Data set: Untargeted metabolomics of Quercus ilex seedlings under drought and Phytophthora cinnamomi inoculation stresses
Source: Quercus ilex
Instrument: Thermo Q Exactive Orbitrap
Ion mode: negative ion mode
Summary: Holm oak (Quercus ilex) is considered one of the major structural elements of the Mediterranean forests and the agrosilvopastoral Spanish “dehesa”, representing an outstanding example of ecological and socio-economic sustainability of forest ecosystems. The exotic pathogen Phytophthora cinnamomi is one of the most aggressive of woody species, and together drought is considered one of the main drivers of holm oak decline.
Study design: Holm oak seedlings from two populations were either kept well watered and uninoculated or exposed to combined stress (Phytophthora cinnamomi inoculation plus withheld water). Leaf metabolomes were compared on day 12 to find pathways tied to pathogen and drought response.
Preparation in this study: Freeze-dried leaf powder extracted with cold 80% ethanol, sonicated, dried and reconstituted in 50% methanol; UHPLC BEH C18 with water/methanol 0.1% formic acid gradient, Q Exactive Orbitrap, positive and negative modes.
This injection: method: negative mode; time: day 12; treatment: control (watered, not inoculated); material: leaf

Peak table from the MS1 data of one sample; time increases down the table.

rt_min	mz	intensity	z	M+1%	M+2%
5.03	523.1816	6.5e6	1	27	-
5.03	407.0617	4.9e6	1	19	-
5.03	405.1301	2.7e6	1	19	-
5.03	287.1499	1.9e6	1	16	-
5.03	441.1034	8.0e5	-	-	-
5.03	239.0923	5.7e6	1	12	-
5.03	366.1190	4.2e6	1	20	-
5.03	539.1764	2.2e6	1	29	-
5.04	257.1030	2.8e6	1	11	-
5.04	112.9816	2.1e6	-	-	-
5.04	391.1608	2.0e6	1	21	-
5.04	361.1403	1.2e6	1	19	-
5.04	119.0500	3.2e6	1	10	-
5.04	305.0301	2.7e6	1	14	-
5.05	311.0382	7.1e6	1	12	-
5.05	357.1187	1.1e6	1	17	-
5.05	197.0454	6.9e6	1	10	-
5.05	613.1922	4.1e6	1	36	8
5.05	583.1850	1.7e6	1	22	-
5.05	567.1685	1.6e6	1	24	-
5.05	539.0593	1.6e6	1	23	-
5.05	593.2447	1.3e6	1	31	-
5.05	469.1924	1.2e6	1	21	-
5.05	509.0697	8.0e5	1	24	-
5.06	555.0751	3.6e6	1	29	7
5.06	393.0462	2.0e6	2	33	-
5.06	477.0594	1.4e6	1	25	29
5.06	385.1137	2.6e6	1	21	-
5.06	553.1921	9.0e5	1	27	-
5.07	491.1536	2.9e6	1	19	-
5.07	507.1688	2.6e6	1	24	9
5.07	525.1971	1.2e6	1	36	-
5.07	379.1142	9.3e5	1	19	-
5.08	113.9887	6.8e6	-	-	-
5.08	116.9284	5.9e6	-	-	-
5.08	435.2233	3.6e6	1	21	5
5.08	469.0750	2.2e6	1	16	-
5.08	161.0243	2.0e6	1	11	-
5.08	475.1454	1.3e6	-	-	-
5.08	429.1527	1.1e6	1	23	-
5.08	215.0924	4.4e6	1	10	-
5.08	429.0824	3.0e6	1	22	-
5.08	443.1555	2.6e6	1	23	-
5.08	479.1191	9.7e5	-	-	-
5.09	417.1401	1.1e6	1	28	-
5.10	757.2922	1.5e6	1	45	-
5.10	421.1631	6.8e6	1	23	32
5.10	448.1818	1.7e6	1	21	-
5.10	385.1863	1.3e6	1	25	-
5.10	275.1135	1.1e6	-	-	-
5.10	861.0890	9.2e5	2	76	-
5.10	319.1031	8.7e5	1	18	-
5.10	497.1694	8.7e5	1	28	-
5.11	433.2076	6.0e6	1	23	-
5.11	591.1505	5.9e6	1	40	8
5.11	551.1508	1.4e6	1	24	9
5.11	501.1958	8.4e5	1	26	-
5.11	199.0974	2.5e6	1	11	-
5.11	451.2183	2.0e6	1	24	-
5.11	517.1379	7.7e5	1	32	-
5.12	677.0593	2.7e6	2	61	-
5.12	451.1031	2.3e6	1	28	-
5.12	485.1880	1.0e6	1	23	-
5.12	565.0959	7.9e5	1	30	-
5.13	607.1277	9.9e5	1	29	-
5.13	225.1130	4.0e6	1	14	-
5.14	601.2135	1.8e6	1	30	-
5.14	495.1514	9.9e5	1	26	-
5.14	585.2185	1.7e6	1	28	-
5.14	427.1817	1.2e6	1	19	-
5.14	423.1874	1.1e6	1	19	-
5.15	529.1533	4.0e6	1	22	5
5.15	627.2290	2.5e6	1	36	7
5.15	563.2340	1.6e6	1	31	-
5.15	495.2082	1.4e6	1	23	-
5.15	581.2228	1.3e6	1	38	-
5.15	415.1591	9.5e5	1	26	-
5.15	513.1373	3.7e6	1	24	7
5.15	630.0377	2.2e6	2	72	-
5.15	503.1172	2.2e6	1	26	-
5.15	389.1239	2.1e6	1	26	-
5.15	668.0352	1.8e6	2	76	-
5.15	451.1375	1.6e6	1	20	28
5.15	487.1010	1.5e6	1	24	-
5.15	227.0708	8.4e5	-	-	-
5.16	206.0821	5.2e6	1	12	-
5.16	477.1035	9.3e5	-	-	-
5.16	356.9935	2.4e6	1	17	69
5.16	470.9864	1.4e6	1	24	72
5.16	453.1013	1.1e6	1	31	-
5.16	625.1404	1.1e6	1	28	-
5.17	113.9887	6.7e6	-	-	-
5.17	301.1191	3.0e6	1	18	-
5.17	537.1973	2.7e6	1	30	-
5.17	539.2140	8.0e5	1	30	-
5.18	435.2233	7.8e6	1	21	4
5.18	465.1035	2.0e6	1	26	-
5.18	521.1772	1.7e6	1	24	-
5.18	441.1611	1.3e6	1	17	-
5.18	481.0985	1.2e6	1	25	-
